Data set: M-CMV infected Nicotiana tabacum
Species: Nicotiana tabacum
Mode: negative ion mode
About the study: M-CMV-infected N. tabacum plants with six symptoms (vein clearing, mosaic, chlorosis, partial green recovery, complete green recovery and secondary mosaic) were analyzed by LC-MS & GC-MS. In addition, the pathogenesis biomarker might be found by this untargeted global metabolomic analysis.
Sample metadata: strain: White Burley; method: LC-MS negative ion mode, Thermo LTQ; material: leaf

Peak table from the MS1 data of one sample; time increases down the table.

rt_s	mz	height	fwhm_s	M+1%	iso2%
34	190.9	1.4e6	2	6	1
34	95.1	8.3e4	3	-	-
34	173.1	6.3e4	2	7	-
34	391.2	1.3e4	2	11	-
34	382.7	1.0e4	2	12	5
34	407.0	8.0e3	2	28	-
34	111.1	6.3e3	4	-	-
34	405.0	6.0e3	2	23	-
35	290.0	7.3e3	2	-	-
35	290.9	4.3e3	2	-	-
35	357.0	2.0e4	2	8	12
36	132.9	2.7e6	2	4	-
36	194.8	1.9e5	2	2	10
36	230.8	8.8e4	2	6	-
36	275.0	8.4e4	2	8	-
36	117.1	6.3e4	2	-	-
36	266.8	5.1e4	2	-	-
36	115.1	4.0e4	2	-	-
36	103.1	3.9e4	2	-	-
36	259.0	3.0e4	3	-	-
36	274.1	2.2e4	2	-	-
36	203.0	1.5e4	2	-	-
36	292.8	8.4e3	2	-	-
36	392.9	7.2e3	2	-	-
36	207.0	6.6e3	3	-	-
36	304.9	6.1e3	2	-	-
36	266.1	5.9e3	2	-	-
37	244.0	1.4e4	1	-	-
37	333.1	1.1e4	4	-	-
37	146.0	2.0e5	2	11	-
37	132.1	1.5e5	2	-	-
37	209.0	1.2e5	2	7	5
37	400.8	1.5e4	3	-	-
37	306.9	1.5e4	2	-	-
37	279.1	1.2e4	1	-	-
37	277.1	1.1e4	1	-	-
37	267.9	7.2e3	3	-	-
37	278.2	7.2e3	2	-	-
37	342.9	6.4e3	2	-	-
37	565.2	5.9e3	1	-	-
37	134.9	4.7e5	2	6	3
37	97.0	1.9e5	4	3	-
37	99.0	6.5e4	2	-	-
37	198.0	3.5e4	1	8	8
37	105.1	3.2e4	2	-	-
37	254.0	3.1e4	1	-	-
37	327.0	2.6e4	1	-	-
37	270.9	2.1e4	2	16	15
37	81.0	1.7e4	2	-	-
37	383.0	1.7e4	2	-	-
37	201.1	1.4e4	2	-	-
37	175.1	7.8e3	2	11	-
37	344.8	7.0e3	4	-	-
37	129.1	6.9e3	13	-	-
37	171.1	6.6e3	4	-	-
37	227.0	6.1e3	2	-	-
37	83.0	5.9e3	2	-	-
37	306.1	5.8e3	2	-	-
37	320.0	4.6e3	4	-	-
37	384.9	4.3e3	5	-	-
38	124.0	1.8e5	4	-	-
38	125.0	4.6e4	2	7	-
38	235.0	1.9e4	2	-	-
38	236.9	1.2e4	2	-	-
38	253.0	1.0e4	3	-	-
38	309.1	6.9e3	2	-	-
38	310.1	6.6e3	3	-	-
38	138.0	5.7e3	2	-	-
38	205.1	5.5e3	3	-	-
38	167.0	5.0e3	2	-	-
38	291.1	4.4e3	4	-	-
38	131.1	5.7e4	3	-	-
38	236.0	1.6e4	2	-	-
38	336.8	1.0e4	2	-	-
38	292.1	7.4e3	2	-	-
38	108.0	7.4e3	3	-	-
38	269.0	6.4e3	5	-	-
38	407.0	4.9e3	3	-	-
38	438.8	4.8e3	3	-	-
38	247.0	4.7e3	4	-	-
38	338.9	4.6e3	3	37	-
38	437.7	4.5e3	3	-	-
38	837.9	4.4e3	3	-	-
39	160.9	1.4e5	3	-	-
39	161.9	9.9e4	2	-	-
39	163.0	9.6e4	2	10	-
39	260.8	5.1e4	2	-	-
39	360.7	2.7e4	2	-	-
39	261.9	2.7e4	2	-	-
39	262.8	2.5e4	2	-	-
39	361.7	1.6e4	2	-	-
39	398.7	1.5e4	1	-	-
39	362.7	1.5e4	2	-	-
39	263.8	1.4e4	2	24	-
39	363.7	8.7e3	2	-	-
39	298.8	8.7e3	2	-	-
39	436.8	7.9e3	2	-	-
39	399.7	7.9e3	2	-	-
39	500.6	7.2e3	3	-	-
39	260.2	5.0e3	3	-	-
